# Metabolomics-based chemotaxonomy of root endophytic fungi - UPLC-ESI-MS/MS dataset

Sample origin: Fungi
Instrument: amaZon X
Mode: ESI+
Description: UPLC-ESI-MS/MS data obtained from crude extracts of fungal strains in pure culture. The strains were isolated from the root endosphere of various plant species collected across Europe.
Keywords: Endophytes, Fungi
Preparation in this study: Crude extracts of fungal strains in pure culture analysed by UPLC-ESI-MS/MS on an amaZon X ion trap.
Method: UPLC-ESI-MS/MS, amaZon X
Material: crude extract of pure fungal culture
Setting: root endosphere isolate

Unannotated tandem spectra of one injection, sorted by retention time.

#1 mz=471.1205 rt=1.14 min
357.0066	4
366.0442	7
366.9176	4
406.0866	4
407.0324	5
409.0163	6
423.0398	35
424.0373	15
425.0432	14
426.0292	4
434.0613	10
435.0277	27
436.0414	8
436.9913	4
441.0200	94
442.0189	20
443.0323	6
452.0111	27
453.0071	100
454.0119	26
455.0110	14
461.0052	5

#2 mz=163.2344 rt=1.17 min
103.0844	53
117.1258	79
121.0347	89
133.1146	80
133.9903	25
134.9544	8
142.0490	19
143.1124	9
143.9308	100
145.0218	35
153.0910	74

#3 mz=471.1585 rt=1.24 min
254.0926	5
338.1736	10
406.0498	5
407.0081	6
408.0574	5
408.9977	6
422.9209	16
423.0621	6
424.0593	11
425.0170	9
426.0612	5
430.2283	5
433.9572	22
435.0559	16
437.0383	6
441.0099	65
442.0419	25
452.0201	29
452.4639	4
453.0061	100
454.0257	20
455.0277	12

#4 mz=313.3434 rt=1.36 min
102.8674	31
109.1080	80
110.0681	63
123.0709	48
131.1469	24
135.1711	40
137.1577	60
144.9906	40
151.1781	32
163.1690	44
187.1547	33
239.1120	55
244.0540	32
253.9224	28
257.1945	96
266.9174	36
281.0856	25
289.8093	49
290.2059	24
294.0920	52
295.0287	100
296.0136	51

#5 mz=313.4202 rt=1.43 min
109.1190	100
109.9311	21
123.1008	98
137.1119	29
165.1165	30
205.0835	24
215.2027	30
221.2139	31
224.9350	28
238.9201	37
240.1597	47
251.1300	27
254.0097	25
257.2420	91
258.2557	20
266.0975	24
277.1625	35
279.1750	35
286.9726	23
294.1035	37
295.0761	63
296.7931	37

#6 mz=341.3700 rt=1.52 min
111.1071	35
123.1386	69
125.0530	36
187.1217	97
193.1514	50
215.8345	31
221.9293	39
229.0443	30
251.0846	47
253.1855	38
253.9276	36
263.1201	34
270.2792	32
278.0440	74
281.0051	38
284.2237	49
285.1663	100
294.0324	47
303.0417	58
314.0217	36
325.9736	63
338.8031	34

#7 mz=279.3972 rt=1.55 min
148.9892	34
153.0292	23
176.0530	17
180.0867	100
181.9660	28
187.1234	13
205.0475	13
208.1270	12
210.1776	15
218.9954	93
220.0413	39
227.0843	15
237.9621	13
245.0261	26
245.2060	43
250.9155	15
257.9596	14
260.0876	19
260.8780	41
262.8033	27
263.1129	26
276.9907	13

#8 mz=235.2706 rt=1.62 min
175.0066	4
189.0904	42
190.1080	10
207.0437	4
217.0503	100
218.0603	10

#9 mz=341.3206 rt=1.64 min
101.1166	19
109.1196	100
123.1493	65
149.1287	22
159.1572	27
191.0128	25
197.0844	16
205.2091	29
229.1309	16
255.9908	19
265.2094	31
267.9879	33
279.9730	25
285.2256	41
286.2719	25
312.1625	20
321.8343	17
322.2247	39
322.8897	41
323.0923	35
324.0576	30
338.8342	33

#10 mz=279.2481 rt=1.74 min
110.0504	15
149.1311	14
153.0366	17
155.9591	15
165.1883	12
167.0160	13
171.1328	19
180.0716	63
189.1135	12
200.9670	34
201.9302	11
205.9898	10
217.9570	13
219.0095	100
220.0447	25
221.1151	10
233.0284	24
234.8764	37
243.1442	19
260.0378	32
261.0969	48
263.2187	27

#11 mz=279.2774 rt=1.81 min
133.0951	19
148.9949	29
158.8743	12
177.0526	17
178.9597	23
180.0384	100
181.0490	33
182.0498	25
197.1156	21
209.1469	11
219.0517	79
220.0447	56
234.9157	38
238.9675	20
242.0286	26
243.1826	22
245.1461	28
253.9285	17
260.0825	31
260.8079	23
261.1969	15
263.3029	17

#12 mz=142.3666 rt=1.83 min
101.1119	36
113.9080	100
118.8660	29
124.1110	78
125.0661	79

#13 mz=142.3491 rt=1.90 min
113.8970	100
114.0939	10
128.1139	30
131.9241	20

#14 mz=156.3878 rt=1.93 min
113.8801	27
127.6002	62
131.9584	46
139.0276	100

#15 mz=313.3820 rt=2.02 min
104.9592	18
109.1357	80
123.1230	38
152.1467	18
152.9907	26
159.9904	24
182.9906	16
198.0218	20
239.2544	15
239.9718	17
257.1763	100
265.0222	21
279.7408	32
293.8950	27
294.2086	16
295.1043	56
295.9592	21
296.2680	18
300.2286	33
300.8385	16
301.0273	19
310.8350	16

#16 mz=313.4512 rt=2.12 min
109.1493	60
123.1053	61
137.1721	51
151.1205	25
172.1937	43
194.9751	30
221.2667	23
239.0595	60
248.9569	35
253.9734	40
254.9139	22
255.9573	47
257.1442	100
258.2374	24
277.2093	30
282.8625	44
286.0109	24
293.8269	58
295.6783	28
295.9763	49
296.3176	29
297.0789	45

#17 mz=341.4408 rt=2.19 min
109.0910	43
123.0822	80
137.1273	55
153.1471	42
161.9592	34
196.0558	42
243.0341	40
249.2485	49
266.1842	44
266.8617	94
275.9661	40
282.0850	43
285.3115	100
286.2422	60
295.3084	38
299.7892	45
306.1177	37
307.9909	37
310.9087	35
312.0758	46
321.6786	62
323.0627	42

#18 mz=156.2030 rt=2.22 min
113.0491	18
114.0225	15
124.0874	100
137.0215	22

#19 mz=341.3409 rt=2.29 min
102.0574	33
117.0550	26
169.9904	21
175.0841	22
214.0217	30
227.9901	23
253.9701	31
262.0530	17
267.1903	100
273.8968	32
285.1613	27
286.2092	59
296.1761	61
299.8657	17
307.1396	19
312.0949	27
319.3670	18
322.1162	32
323.1262	23
324.9289	19
328.0482	36
339.3654	22

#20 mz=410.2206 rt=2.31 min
134.1775	17
162.0470	31
190.0356	77
190.9710	9
229.1089	8
251.0533	9
252.9297	10
283.1151	100
284.1560	12
289.1963	8
334.1094	12
335.0665	17
336.2225	13
369.0533	11
383.8341	10
387.0721	8
387.9140	9
391.1529	15
392.2314	9
392.9386	12
393.1787	10
397.9281	10

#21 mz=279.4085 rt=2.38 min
144.1154	10
152.9562	21
155.0586	12
177.1880	13
180.0393	100
181.9709	29
186.8346	14
200.9963	28
208.0747	16
209.1159	12
219.0338	92
220.0210	22
220.9319	12
225.1782	9
234.9484	19
243.0955	18
252.0114	21
261.0978	51
261.9427	76
262.2003	10
263.2344	11
276.7720	10

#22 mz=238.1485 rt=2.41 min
107.1050	6
109.0843	5
117.9838	23
137.0584	6
140.1783	6
150.0846	5
151.0216	3
175.1753	4
177.0871	12
190.9927	4
192.0059	12
192.9973	4
195.0835	10
197.9592	3
206.0737	100
206.8669	13
207.1587	4
218.0453	5
219.0449	45
219.9898	3
220.9279	3
221.1453	9

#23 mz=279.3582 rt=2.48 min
131.0820	14
150.0907	23
151.0182	21
153.1565	41
180.0178	100
201.0225	23
202.1089	39
208.0418	18
219.0004	80
222.8660	15
234.8962	22
235.2905	15
238.2407	17
245.1699	16
249.0250	13
250.0340	17
256.2031	24
257.7931	13
258.2289	22
260.0731	28
261.0941	17
261.9590	55

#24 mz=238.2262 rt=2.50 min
116.0844	6
118.0200	45
118.8912	8
125.0975	5
164.8383	8
169.8968	5
177.0128	8
177.9585	5
179.0219	8
189.9906	8
191.0484	29
191.9967	22
196.0219	6
197.9883	7
206.0919	100
208.9049	5
209.8342	15
218.9784	9
220.1458	12
220.8030	8
221.9276	5
234.8651	5

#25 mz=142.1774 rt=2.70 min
124.0536	100

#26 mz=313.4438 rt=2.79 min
123.0416	69
125.0309	50
177.0793	39
187.2036	36
214.1224	34
227.9522	45
239.0879	33
248.7413	44
249.0267	46
252.9591	35
253.9723	48
257.2987	100
267.2041	57
270.1852	46
273.0471	36
279.1924	43
293.8401	40
294.2486	49
295.2539	47
295.8692	60
297.1414	34
300.9900	67

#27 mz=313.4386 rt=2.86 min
103.0911	33
137.0799	28
143.1015	29
164.8972	34
172.1762	35
220.1794	23
240.0365	75
250.0571	49
254.0346	41
257.2259	46
266.1156	38
267.9281	29
269.1780	33
272.1545	26
282.8812	30
287.0476	59
290.9128	76
291.8629	81
292.0993	32
293.8032	33
295.1484	100
308.0259	33

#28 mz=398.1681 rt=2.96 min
145.1593	28
188.0455	20
201.0204	50
206.0471	100
207.0990	38
228.0739	15
236.0109	14
264.0129	27
307.0219	14
310.0165	19
314.2876	14
344.1374	39
351.0572	19
354.0279	14
362.0627	87
363.1558	20
364.0793	14
367.0694	20
379.1263	51
379.8347	15
380.0515	15
381.0232	20

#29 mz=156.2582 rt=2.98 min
100.0239	46
123.9599	41
124.2890	45
137.0431	24
154.4595	100

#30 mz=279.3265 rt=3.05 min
120.0844	25
123.0518	17
125.0729	14
180.0242	100
189.1470	15
189.8666	19
190.9906	13
192.0842	20
219.0288	67
224.0957	14
233.0859	29
234.9544	69
236.9630	34
237.2518	12
238.0867	14
248.2338	39
249.8716	22
259.7456	17
259.9806	27
260.8358	26
262.1033	21
263.1499	35

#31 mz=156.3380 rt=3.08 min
109.1139	20
115.0470	44
115.9572	25
124.1050	100
137.0603	50

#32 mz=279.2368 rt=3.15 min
119.1468	12
121.0480	16
135.1755	22
180.0312	56
181.9950	35
189.1765	14
190.0367	30
206.0366	14
208.2110	24
219.0051	100
219.9484	43
231.8968	21
232.9810	11
234.7430	15
235.1179	14
245.1157	13
259.9788	15
261.0660	56
261.2277	21
262.0861	37
262.2783	26
263.1990	22

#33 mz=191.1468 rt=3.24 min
121.0211	18
123.1157	3
135.1147	2
143.0804	7
145.1764	4
146.9594	9
147.8966	6
148.1221	6
159.8654	8
161.0867	3
162.0531	5
163.0792	100
163.9901	6
170.8965	3
172.0253	3
172.9935	5
176.0814	5

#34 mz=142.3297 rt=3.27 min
124.9904	100
138.0224	38

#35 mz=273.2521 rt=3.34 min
142.9789	10
144.0850	100
144.9934	10
155.0845	7
159.1382	10
178.8304	12
197.0359	8
197.9510	7
199.9591	7
214.0697	7
227.9775	13
229.0218	10
229.9608	16
239.9498	17
241.0938	12
242.0218	8
245.9168	8
254.0894	17
255.0477	61
255.2170	12
256.1177	73
257.0405	15

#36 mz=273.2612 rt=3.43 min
134.1767	7
143.1319	6
144.0737	100
145.1138	7
150.0843	6
182.0543	8
187.2403	6
205.9907	8
213.2410	6
216.0530	10
219.0219	11
225.8968	8
226.9307	7
237.1182	6
239.9817	32
240.9758	10
244.0849	9
244.8461	10
249.8968	5
255.0500	46
256.1406	41
259.8657	14

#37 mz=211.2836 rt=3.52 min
123.0528	6
138.1241	20
138.9885	6
151.0216	11
166.0884	32
170.0587	67
170.8969	6
183.1350	100
184.2094	6
188.8650	10
192.0146	24
192.7710	11
192.9925	4
193.1609	3
194.0827	4
199.8062	21

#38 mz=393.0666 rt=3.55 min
149.0310	19
190.0332	5
211.1914	10
216.0285	34
251.0671	6
267.1073	6
268.0828	15
269.2273	11
279.0857	11
279.9882	6
300.0758	100
301.1197	21
340.0847	6
343.1139	14
347.8875	9
351.9485	7
361.0049	24
362.0614	5
374.1365	21
375.0614	38
376.0807	20
376.2970	10

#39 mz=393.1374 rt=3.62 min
149.0227	31
197.1153	24
209.0049	23
216.0814	60
251.1391	32
255.1029	22
267.0712	20
268.1411	76
269.1011	50
280.0532	24
300.0510	94
301.1245	21
333.0515	20
349.1597	36
355.9819	34
361.1322	20
362.9944	29
365.9619	31
374.1564	78
375.2112	100
376.1565	49
377.2005	30

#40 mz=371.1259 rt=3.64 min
133.0798	100
145.0883	51
152.9916	12
177.0833	86
179.1988	12
199.9625	13
221.0705	13
235.9727	33
252.1338	13
282.9151	13
283.1429	15
295.0344	19
307.1030	31
309.0779	15
310.9429	18
327.1122	26
348.0047	19
350.9682	14
352.1038	45
353.0529	35
354.1107	24
356.9509	17

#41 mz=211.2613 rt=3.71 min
103.1311	3
112.1469	4
127.0779	8
135.0502	2
137.8990	4
138.1221	10
163.1525	3
166.1764	12
167.0703	9
170.1418	15
174.9590	5
178.9347	5
180.0706	3
181.1384	7
182.1851	5
183.1070	100
184.2310	11
191.1217	9
193.0764	6
194.1195	22
197.9312	4

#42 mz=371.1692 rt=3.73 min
133.1004	99
145.1384	38
187.0160	81
187.1990	39
189.0869	68
227.0507	31
236.0225	70
270.2185	45
307.0729	80
309.1316	40
327.1536	69
328.0344	49
349.7724	31
350.2633	30
351.1360	40
352.0508	71
352.6518	35
353.1412	100
354.1448	50
354.9165	66
355.1637	33
355.9987	44

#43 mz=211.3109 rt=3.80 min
107.1408	11
123.0530	9
135.0840	9
138.1143	4
151.1463	9
155.0723	23
167.0535	6
170.0632	14
179.0757	76
183.1488	100
191.8878	5
192.1192	9
192.9470	6
193.0995	4
194.1157	5

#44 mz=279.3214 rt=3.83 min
145.1621	27
147.0844	24
149.0299	24
163.1831	29
168.1468	50
180.0584	75
182.1815	33
201.0255	78
219.0222	99
220.1668	46
225.0852	25
231.1104	41
234.9487	51
245.1260	26
248.0406	22
250.0276	31
257.8046	22
260.0995	100
260.9889	32
261.1827	61
261.9894	45
263.0034	28

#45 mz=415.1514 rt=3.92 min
133.1051	100
177.1428	39
205.9982	35
211.0157	44
227.0259	48
243.8801	32
265.0722	33
301.0821	23
327.1508	52
338.1700	34
350.8776	22
352.9393	35
354.9675	26
371.1777	51
377.9716	27
379.1260	25
385.1812	24
395.1047	22
396.1093	33
397.1205	97
397.2620	30
398.0946	53

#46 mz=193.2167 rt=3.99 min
107.0499	25
113.0478	4
121.1157	36
133.0466	42
144.0218	23
149.1157	15
162.9970	54
163.8961	23
165.0258	68
170.9901	17
172.9336	71
175.1322	100
176.1035	32
177.0845	22
186.1809	38

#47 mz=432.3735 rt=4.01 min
184.1317	5
216.0840	12
235.9949	11
331.9383	8
355.0032	6
369.0164	9
369.9742	5
371.0090	5
372.1275	8
385.0942	6
387.0078	8
391.9843	4
394.9714	6
403.1761	12
403.9862	6
408.9382	6
413.0701	18
413.8651	6
414.1688	19
415.2112	100
416.1591	27
416.3266	4

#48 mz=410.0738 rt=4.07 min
373.9977	78
375.0024	20
375.9450	4
391.0632	3
391.9991	100
392.9781	24
393.9449	7

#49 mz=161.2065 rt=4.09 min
118.8652	100
132.0479	18
142.0525	58
142.8018	78

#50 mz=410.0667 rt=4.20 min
162.1259	3
190.0231	6
238.1366	4
283.1371	11
373.0276	3
373.9660	66
374.9717	18
376.0227	4
390.0927	3
390.7834	3
391.1112	12
391.9984	100
392.9934	27
393.9509	3

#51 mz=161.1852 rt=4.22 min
101.9888	6
118.0479	5
141.9927	100

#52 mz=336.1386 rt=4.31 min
136.1116	8
148.0376	15
163.0618	10
204.0835	41
205.0583	14
206.0201	10
215.1153	7
247.1917	7
249.0812	9
258.0343	100
259.0660	18
262.0061	11
266.9997	7
275.0692	10
293.0009	8
300.0543	11
301.0657	9
302.1038	7
316.1331	11
317.0711	16
318.0793	62
319.1065	15

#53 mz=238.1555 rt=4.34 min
117.9669	7
120.0780	6
133.0670	9
161.0168	16
165.1948	7
166.0742	18
167.0405	16
177.1056	18
179.1150	6
190.1845	34
191.0840	12
194.0562	9
195.9799	7
201.0639	12
206.0922	100
207.0437	29
209.0842	7
218.1130	44
219.1265	38
220.1239	13
221.0754	23
236.0530	8

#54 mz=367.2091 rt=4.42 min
321.0540	42
322.0225	10
330.0156	2
331.0330	3
349.0200	100
350.0035	22
350.9952	3

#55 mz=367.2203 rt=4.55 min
199.1352	2
253.1097	3
320.0950	3
321.0169	34
322.0621	9
329.9871	3
330.9936	3
348.0773	5
349.0057	100
350.0293	23

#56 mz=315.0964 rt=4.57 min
123.0875	3
189.0395	3
197.9907	4
227.9531	5
241.0694	5
242.0615	6
253.1930	4
256.0247	4
257.2660	6
279.1758	5
280.1036	3
284.0910	4
284.9906	4
286.2048	6
287.0368	100
287.9957	17
295.0086	10
295.9960	5
296.1602	3
297.1183	24
298.0728	28
299.0767	4

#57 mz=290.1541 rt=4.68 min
188.9757	3
228.0067	7
229.0834	6
230.0670	5
242.0477	16
242.9196	3
244.2059	2
253.9948	4
255.0441	2
270.0115	2
271.1028	7
272.0406	100
273.0535	16
274.9926	2

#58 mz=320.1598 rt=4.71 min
188.0864	26
189.0077	8
190.0422	3
194.2093	3
200.0515	100
201.0543	8
205.9769	3
228.1815	4
231.0635	5
238.0081	3
244.8969	3
258.9771	3
271.1285	4
271.9925	5
283.1593	6
290.1388	5
291.0012	12
299.3229	3
301.0990	13
302.0456	31
303.1165	13
304.9108	3

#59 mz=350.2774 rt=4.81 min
287.0281	8
315.0169	100
316.0139	25
330.0851	4
331.0789	3
332.0429	4
332.9995	13
334.0351	4

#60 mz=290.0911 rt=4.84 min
129.1150	2
138.0528	2
164.1144	2
189.0310	3
201.9905	2
203.9906	7
213.1791	3
216.0122	2
217.0992	2
217.9906	2
229.0768	3
241.9659	2
243.2344	4
243.9601	3
245.0638	2
253.1056	4
254.0632	4
254.9673	4
271.0595	16
272.0377	100
273.0200	11
287.9908	2

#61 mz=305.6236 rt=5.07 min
141.0532	3
228.0280	2
236.9595	2
240.9336	12
242.0080	7
260.1472	2
274.0731	4
274.9528	100
276.0272	9
276.9910	14
280.7463	4
286.1025	15
287.0281	11
288.1847	15

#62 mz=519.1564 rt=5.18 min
459.0745	13
460.0612	5
477.0753	100
478.0191	34
479.0401	6

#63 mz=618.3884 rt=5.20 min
297.1454	7
298.0981	5
315.1269	3
357.1097	24
358.1219	8
460.1445	5
481.1389	100
482.1553	33
483.1897	3
488.1047	62
489.1238	16
490.0865	3
531.9219	6
587.9645	4
599.0804	4
600.0660	3
601.0280	6
